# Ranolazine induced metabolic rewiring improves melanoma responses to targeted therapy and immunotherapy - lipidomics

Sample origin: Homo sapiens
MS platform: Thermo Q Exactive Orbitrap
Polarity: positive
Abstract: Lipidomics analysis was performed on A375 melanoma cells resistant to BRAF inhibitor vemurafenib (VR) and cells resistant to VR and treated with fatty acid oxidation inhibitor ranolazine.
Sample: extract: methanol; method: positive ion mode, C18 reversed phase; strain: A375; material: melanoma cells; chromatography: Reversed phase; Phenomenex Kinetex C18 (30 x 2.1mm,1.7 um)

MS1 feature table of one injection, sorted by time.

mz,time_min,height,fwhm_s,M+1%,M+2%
920.7704,3.52,1.6e5,5,-,-
520.5097,3.52,6.2e4,7,-,-
272.1497,3.52,4.2e4,12,-,-
283.1909,3.52,4.2e4,9,-,-
782.7230,3.54,1.6e5,6,-,-
409.3831,3.54,1.1e5,5,-,-
521.4569,3.54,1.1e5,9,-,-
171.0655,3.54,5.6e4,14,-,-
697.5916,3.57,2.1e5,5,66,-
910.7842,3.57,1.9e5,5,64,-
301.1650,3.57,1.3e5,100,-,-
419.3158,3.57,7.5e4,99,-,-
721.5890,3.59,2.5e5,5,-,-
175.1482,3.59,2.5e5,9,-,-
523.4726,3.59,2.4e5,8,-,-
141.1388,3.59,2.4e5,102,-,-
418.2594,3.59,2.2e5,96,-,-
359.2056,3.59,1.9e5,97,-,-
478.3895,3.59,1.5e5,38,-,-
1053.9281,3.59,1.3e5,6,-,-
369.3763,3.59,1.3e5,9,-,-
285.1700,3.59,1.2e5,107,-,-
177.1277,3.59,1.2e5,99,-,-
139.1119,3.59,1.1e5,107,-,-
699.6037,3.59,1.0e5,5,-,-
181.0862,3.59,1.0e5,99,-,-
485.2733,3.59,9.8e4,90,-,-
243.1231,3.59,9.3e4,102,-,-
488.3226,3.59,8.8e4,60,-,-
476.3225,3.59,8.6e4,38,-,-
353.3419,3.59,8.5e4,91,-,-
255.1230,3.59,8.4e4,91,-,-
315.1808,3.59,8.3e4,91,-,-
476.2860,3.59,7.8e4,77,-,-
162.1279,3.59,7.8e4,78,-,-
364.1970,3.59,7.1e4,90,-,-
320.1708,3.59,6.8e4,86,-,-
177.0913,3.59,6.3e4,90,-,-
329.1593,3.59,6.2e4,99,-,-
183.1859,3.61,2.5e5,99,-,-
139.0755,3.61,2.2e5,105,-,-
157.0862,3.61,1.6e5,105,-,-
601.5191,3.61,1.4e5,5,-,-
311.1857,3.61,1.2e5,107,-,-
214.1441,3.61,1.0e5,94,-,-
163.1119,3.61,1.0e5,100,-,-
292.1758,3.61,1.0e5,95,-,-
175.1120,3.61,9.8e4,99,-,-
161.0963,3.61,9.5e4,90,-,-
327.1807,3.61,9.1e4,92,-,-
225.1488,3.61,8.7e4,99,-,-
526.3181,3.61,8.5e4,83,-,-
281.1750,3.61,8.1e4,92,-,-
532.3492,3.61,7.9e4,15,-,-
402.2854,3.61,7.9e4,87,-,-
235.1331,3.61,7.8e4,87,-,-
381.2276,3.61,7.8e4,86,-,-
410.2394,3.61,7.7e4,88,-,-
329.1964,3.61,7.6e4,90,-,-
205.1227,3.61,7.4e4,90,-,-
444.2958,3.61,7.1e4,87,-,-
416.2646,3.61,6.7e4,82,-,-
450.2706,3.61,6.7e4,87,-,-
295.2272,3.61,6.6e4,88,-,-
307.1906,3.61,6.6e4,91,-,-
467.2630,3.61,6.6e4,85,-,-
406.2077,3.61,6.5e4,85,-,-
207.1019,3.61,6.3e4,85,-,-
287.1493,3.61,6.3e4,90,-,-
287.2733,3.63,2.1e5,9,-,-
478.3171,3.63,2.0e5,106,-,-
267.1594,3.63,1.9e5,104,-,-
259.2421,3.63,1.8e5,9,-,-
251.1644,3.63,1.7e5,112,-,-
233.2264,3.63,1.7e5,9,-,-
215.1795,3.63,1.6e5,9,-,-
591.5352,3.63,1.6e5,5,-,-
135.1169,3.63,1.6e5,10,-,-
193.1226,3.63,1.5e5,115,-,-
203.1795,3.63,1.5e5,9,-,-
159.1170,3.63,1.4e5,25,-,-
247.2420,3.63,1.3e5,9,-,-
418.2442,3.63,1.2e5,90,-,-
325.2013,3.63,1.2e5,107,-,-
448.2548,3.63,1.2e5,102,-,-
229.1952,3.63,1.1e5,6,-,-
432.2957,3.63,1.1e5,17,-,-
217.1952,3.63,1.0e5,10,-,-
219.2109,3.63,1.0e5,9,-,-
133.1013,3.63,9.7e4,13,-,-
437.2735,3.63,9.3e4,82,-,-
462.3063,3.63,9.0e4,15,-,-
458.3116,3.63,9.0e4,27,-,-
518.3333,3.63,8.8e4,17,-,-
504.3538,3.63,8.7e4,25,-,-
766.5817,3.63,8.7e4,11,-,-
418.2803,3.63,8.4e4,91,-,-
357.1913,3.63,8.3e4,86,-,-
149.0963,3.63,8.3e4,91,-,-
155.0705,3.63,8.3e4,95,-,-
136.1123,3.63,8.2e4,100,-,-
472.3274,3.63,8.0e4,77,-,-
163.1483,3.63,7.9e4,22,-,-
173.1327,3.63,7.9e4,18,-,-
145.1013,3.63,7.8e4,13,-,-
371.2071,3.63,7.7e4,78,-,-
309.2064,3.63,7.7e4,88,-,-
416.3011,3.63,7.6e4,40,-,-
320.2072,3.63,7.5e4,94,-,-
488.3587,3.63,7.3e4,14,-,-
406.2441,3.63,7.3e4,85,-,-
131.1182,3.63,7.2e4,95,-,-
486.3431,3.63,7.2e4,19,-,-
474.3434,3.63,6.9e4,55,-,-
343.2122,3.63,6.8e4,83,-,-
399.2384,3.63,6.7e4,85,-,-
151.1483,3.63,6.5e4,86,-,-
490.3017,3.63,6.2e4,82,-,-
488.2862,3.63,6.2e4,75,-,-
383.3671,3.65,2.3e5,9,-,-
974.9100,3.65,2.1e5,5,-,-
257.2264,3.65,2.1e5,9,-,-
227.1280,3.65,2.0e5,110,-,-
149.1326,3.65,1.6e5,11,-,-
189.1639,3.65,1.4e5,10,-,-
362.2177,3.65,1.3e5,107,-,-
273.2575,3.65,1.3e5,8,-,-
135.0807,3.65,1.2e5,104,-,-
201.1638,3.65,1.1e5,8,-,-
297.1701,3.65,1.1e5,101,-,-
490.3379,3.65,1.0e5,14,-,-
474.3064,3.65,1.0e5,14,-,-
460.2909,3.65,1.0e5,34,-,-
390.2125,3.65,9.6e4,100,-,-
460.3275,3.65,9.2e4,35,-,-
516.3537,3.65,8.8e4,15,-,-
388.2697,3.65,8.7e4,60,-,-
502.3378,3.65,8.7e4,22,-,-
520.3487,3.65,8.5e4,12,-,-
402.2489,3.65,8.0e4,53,-,-
191.1796,3.65,8.0e4,13,-,-
367.2121,3.65,7.8e4,83,-,-
309.1700,3.65,7.8e4,88,-,-
462.2703,3.65,7.7e4,79,-,-
239.1645,3.65,7.6e4,94,-,-
151.0756,3.65,7.4e4,91,-,-
404.2647,3.65,7.4e4,58,-,-
299.1857,3.65,7.0e4,88,-,-
448.2910,3.65,6.9e4,83,-,-
383.2433,3.65,6.8e4,81,-,-
395.3890,3.65,6.7e4,83,-,-
430.2801,3.65,6.7e4,30,-,-
492.2811,3.65,6.5e4,86,-,-
343.1755,3.65,6.2e4,95,-,-
334.1864,3.67,2.4e5,106,-,-
197.2015,3.67,2.0e5,109,-,-
537.5242,3.67,1.9e5,5,-,-
982.8764,3.67,1.6e5,5,-,-
141.0912,3.67,1.5e5,110,-,-
466.2597,3.67,1.4e5,94,-,-
446.3117,3.67,1.0e5,95,-,-
432.2597,3.67,1.0e5,97,-,-
313.1650,3.67,1.0e5,91,-,-
278.1602,3.67,8.9e4,92,-,-
404.2281,3.67,8.4e4,90,-,-
221.1176,3.67,8.2e4,96,-,-
353.1963,3.67,7.7e4,79,-,-
153.0549,3.67,7.6e4,90,-,-
434.2391,3.67,7.1e4,91,-,-
355.2121,3.67,6.6e4,85,-,-
242.1390,3.67,6.5e4,91,-,-
281.1387,3.67,6.4e4,87,-,-
308.1860,3.67,6.4e4,82,-,-
362.1812,3.67,6.1e4,82,-,-
313.1439,3.67,6.0e4,92,-,-
265.1802,3.67,5.9e4,82,-,-
169.1702,3.69,2.4e5,100,-,-
171.1018,3.69,2.0e5,109,-,-
378.2121,3.69,1.9e5,96,-,-
318.1915,3.69,1.9e5,109,-,-
165.0913,3.69,1.4e5,112,-,-
283.1543,3.69,1.3e5,106,-,-
392.2283,3.69,1.3e5,105,-,-
239.1281,3.69,1.2e5,106,-,-
374.2176,3.69,1.1e5,99,-,-
274.1652,3.69,1.1e5,105,-,-
295.1544,3.69,7.1e4,91,-,-
506.2969,3.69,6.6e4,66,-,-
221.1539,3.69,5.6e4,70,-,-
986.9111,3.71,1.9e5,9,-,-
197.1175,3.71,1.5e5,113,-,-
187.0968,3.71,7.1e4,69,-,-
385.2226,3.71,7.1e4,88,-,-
198.1492,3.74,2.1e5,101,-,-
181.1225,3.74,1.9e5,105,-,-
215.1281,3.74,1.3e5,115,-,-
988.9255,3.74,9.2e4,8,-,-
265.1437,3.74,9.1e4,95,-,-
201.1124,3.74,8.8e4,96,-,-
332.1707,3.74,8.0e4,88,-,-
339.1808,3.74,7.6e4,95,-,-
207.1383,3.74,7.0e4,91,-,-
245.1388,3.74,5.4e4,69,-,-
254.1754,3.74,4.7e4,63,-,-
256.2638,3.76,2.0e5,94,-,-
155.1068,3.76,1.7e5,110,-,-
399.3476,3.76,1.4e5,14,-,-
195.1019,3.76,1.3e5,110,-,-
237.1488,3.76,1.2e5,107,-,-
241.1437,3.76,1.1e5,101,-,-
304.1759,3.76,1.0e5,100,-,-
269.1387,3.76,9.8e4,105,-,-
420.3328,3.76,8.6e4,14,-,-
323.1857,3.76,8.3e4,94,-,-
171.1382,3.76,6.1e4,23,-,-
271.1907,3.76,5.5e4,66,-,-
313.2377,3.76,5.4e4,66,-,-
228.2326,3.76,5.3e4,38,-,-
311.2221,3.76,4.8e4,68,-,-
277.1801,3.76,4.7e4,64,-,-
291.1959,3.76,3.6e4,14,-,-
253.2165,3.76,3.6e4,12,-,-
284.2951,3.78,1.1e5,101,-,-
295.1908,3.80,1.0e5,102,-,-
269.1750,3.80,1.0e5,104,-,-
225.1125,3.80,9.9e4,97,-,-
271.1543,3.80,9.7e4,95,-,-
351.2170,3.80,5.3e4,66,-,-
300.1811,3.80,4.6e4,63,-,-
478.2658,3.80,4.5e4,59,-,-
413.2174,3.80,4.4e4,63,-,-
191.1433,3.80,4.2e4,66,-,-
381.3369,3.80,3.9e4,57,-,-
353.2692,3.80,3.8e4,55,-,-
217.1227,3.80,3.5e4,12,-,-
318.1554,3.80,3.5e4,8,-,-
183.1019,3.82,2.7e5,109,-,-
290.1602,3.82,2.5e5,102,-,-
179.1069,3.82,2.2e5,116,-,-
341.1964,3.82,1.3e5,105,-,-
348.2021,3.82,1.3e5,106,-,-
251.1281,3.82,9.5e4,94,-,-
213.1599,3.82,8.7e4,100,-,-
299.1494,3.82,8.3e4,95,-,-
408.2236,3.82,7.9e4,90,-,-
293.1748,3.82,6.2e4,65,-,-
183.1383,3.82,5.4e4,66,-,-
200.1285,3.82,5.1e4,66,-,-
353.2328,3.82,5.0e4,66,-,-
364.2333,3.82,4.9e4,61,-,-
341.1597,3.82,4.8e4,72,-,-
233.1539,3.82,4.6e4,65,-,-
430.3169,3.82,4.5e4,65,-,-
254.1390,3.82,4.3e4,65,-,-
173.0812,3.82,4.3e4,68,-,-
398.2391,3.82,4.0e4,60,-,-
143.0705,3.82,3.9e4,59,-,-
439.3790,3.82,3.8e4,14,-,-
314.1603,3.82,3.7e4,16,-,-
460.2545,3.82,3.6e4,57,-,-
335.2221,3.82,3.6e4,5,-,-
145.1014,3.82,3.3e4,27,-,-
520.2764,3.82,3.3e4,13,-,-
191.1069,3.84,2.1e5,101,-,-
336.2020,3.84,1.9e5,102,-,-
229.1438,3.84,9.3e4,110,-,-
288.2537,3.84,8.6e4,94,-,-
262.1653,3.84,5.1e4,66,-,-
358.2226,3.84,4.8e4,64,-,-
313.2012,3.84,4.4e4,63,-,-
324.2020,3.84,4.4e4,63,-,-
458.2746,3.84,4.0e4,60,-,-
344.2069,3.84,3.8e4,63,-,-
354.2122,3.84,3.8e4,56,-,-
402.2120,3.84,3.8e4,60,-,-
285.2066,3.84,3.7e4,7,-,-
409.2589,3.84,3.7e4,14,-,-
326.1967,3.84,3.5e4,21,-,-
223.1332,3.87,1.1e5,108,-,-
219.1383,3.87,7.5e4,92,-,-
316.1760,3.87,5.8e4,66,-,-
419.2629,3.87,5.7e4,66,-,-
721.5076,3.87,5.3e4,69,-,-
414.2341,3.87,4.0e4,57,-,-
399.2014,3.87,3.9e4,14,-,-
278.1757,3.87,3.8e4,16,-,-
418.2229,3.87,3.6e4,26,-,-
494.2971,3.87,3.5e4,35,-,-
492.4055,3.87,3.4e4,14,-,-
266.1391,3.87,3.3e4,53,-,-
213.1124,3.89,1.2e5,105,-,-
151.1120,3.89,9.2e4,95,-,-
235.1697,3.89,6.3e4,88,-,-
289.1649,3.89,5.6e4,65,-,-
337.2741,3.89,4.9e4,60,-,-
388.1965,3.89,4.3e4,60,-,-
208.1336,3.89,3.3e4,18,-,-
411.2381,3.91,4.2e4,61,-,-
432.2232,3.91,4.2e4,61,-,-
395.2077,3.91,3.4e4,9,-,-
210.1207,3.93,8.2e4,92,-,-
431.2435,3.93,3.9e4,44,-,-
321.1702,3.93,3.4e4,30,-,-
257.2671,3.93,3.3e4,16,-,-
348.1659,3.93,3.2e4,23,-,-
131.1627,3.97,1.2e5,100,-,-
241.2223,3.97,3.7e4,13,-,-
576.3754,4.00,3.8e4,33,-,-
518.3699,4.00,3.7e4,38,-,-
211.1442,4.00,3.1e4,8,-,-
256.1184,4.00,3.0e4,12,-,-
420.2965,4.00,2.9e4,10,-,-
442.3160,4.02,3.0e4,9,-,-
534.3651,4.02,3.0e4,12,-,-
263.1644,4.04,4.4e4,65,-,-
372.2016,4.04,3.6e4,20,-,-
284.1861,4.04,3.3e4,12,-,-
282.1704,4.04,3.2e4,22,-,-
500.3224,4.06,3.6e4,18,-,-
211.1938,4.08,2.4e5,59,-,-
239.2251,4.08,1.2e5,57,-,-
227.2066,4.08,8.9e4,59,-,-
238.2126,4.08,5.3e4,50,-,-
530.3696,4.08,4.3e4,60,-,-
267.2322,4.08,3.2e4,9,-,-
327.2535,4.11,3.2e4,18,-,-
239.2009,4.13,3.2e4,18,-,-
225.2095,4.17,2.6e5,59,-,-
350.1814,4.17,3.3e4,25,-,-
502.3019,4.17,3.2e4,22,-,-
383.3525,4.17,3.1e4,10,-,-
434.3126,4.17,3.0e4,16,-,-
358.2590,4.17,2.9e4,10,-,-
377.2159,4.19,1.8e5,90,-,-
428.2498,4.19,3.6e4,53,-,-
448.2704,4.19,3.3e4,9,-,-
450.3072,4.19,3.3e4,17,-,-
546.3299,4.19,3.3e4,10,-,-
428.3008,4.21,3.9e4,66,-,-
444.2590,4.21,3.4e4,17,-,-
285.2064,4.21,3.2e4,23,-,-
157.1226,4.21,3.0e4,14,-,-
500.3223,4.24,3.2e4,13,-,-
252.2283,4.26,5.0e4,51,-,-
170.1542,4.26,3.3e4,26,-,-
476.2498,4.26,3.3e4,9,-,-
532.3853,4.26,3.1e4,8,-,-
273.1700,4.28,3.7e4,55,-,-
400.2324,4.28,3.6e4,25,-,-
149.0600,4.30,3.1e4,22,-,-
369.3521,4.32,8.8e4,5,-,-
154.1229,4.32,2.9e4,9,-,-
548.3802,4.34,3.8e4,33,-,-
195.1232,4.34,3.6e4,36,-,-
337.1649,4.34,3.5e4,34,-,-
267.2321,4.34,3.3e4,29,-,-
275.1492,4.34,3.2e4,22,-,-
310.2017,4.34,3.2e4,12,-,-
423.3838,4.34,3.1e4,12,-,-
246.1340,4.34,3.1e4,12,-,-
520.3128,4.34,2.9e4,14,-,-
213.1909,4.37,7.2e4,60,-,-
780.5694,4.37,6.7e4,56,-,-
249.1488,4.37,6.4e4,69,-,-
332.3316,4.37,4.2e4,25,-,-
274.2744,4.37,4.0e4,47,-,-
125.0600,4.37,4.0e4,64,-,-
386.2535,4.37,3.9e4,51,-,-
399.2012,4.37,3.8e4,46,-,-
518.2970,4.37,3.4e4,40,-,-
241.1074,4.39,6.4e4,91,-,-
322.1864,4.41,4.7e4,60,-,-
258.1340,4.41,4.6e4,61,-,-
381.1911,4.41,3.3e4,22,-,-
534.3643,4.41,3.1e4,10,-,-
781.5727,4.43,3.8e4,29,-,-
358.2588,4.43,3.4e4,10,-,-
548.3440,4.43,3.3e4,38,-,-
366.2129,4.45,4.6e4,61,-,-
338.2174,4.45,3.3e4,12,-,-
340.1967,4.45,3.2e4,38,-,-
226.1804,4.45,3.0e4,12,-,-
346.2228,4.47,5.3e4,65,-,-
455.2635,4.47,3.8e4,38,-,-
321.2792,4.47,3.3e4,20,-,-
153.0912,4.50,2.3e5,114,-,-
276.1447,4.50,7.9e4,95,-,-
132.1428,4.50,6.5e4,50,-,-
355.1756,4.50,5.7e4,70,-,-
464.2501,4.50,5.2e4,61,-,-
390.2490,4.50,4.9e4,68,-,-
217.1226,4.50,4.0e4,44,-,-
198.1128,4.50,3.8e4,44,-,-
317.1600,4.50,3.8e4,61,-,-
248.1496,4.50,3.7e4,63,-,-
167.1545,4.50,3.5e4,14,-,-
326.1965,4.50,3.3e4,8,-,-
215.1645,4.50,3.1e4,8,-,-
270.1704,4.52,5.5e4,70,-,-
215.0918,4.52,3.5e4,44,-,-
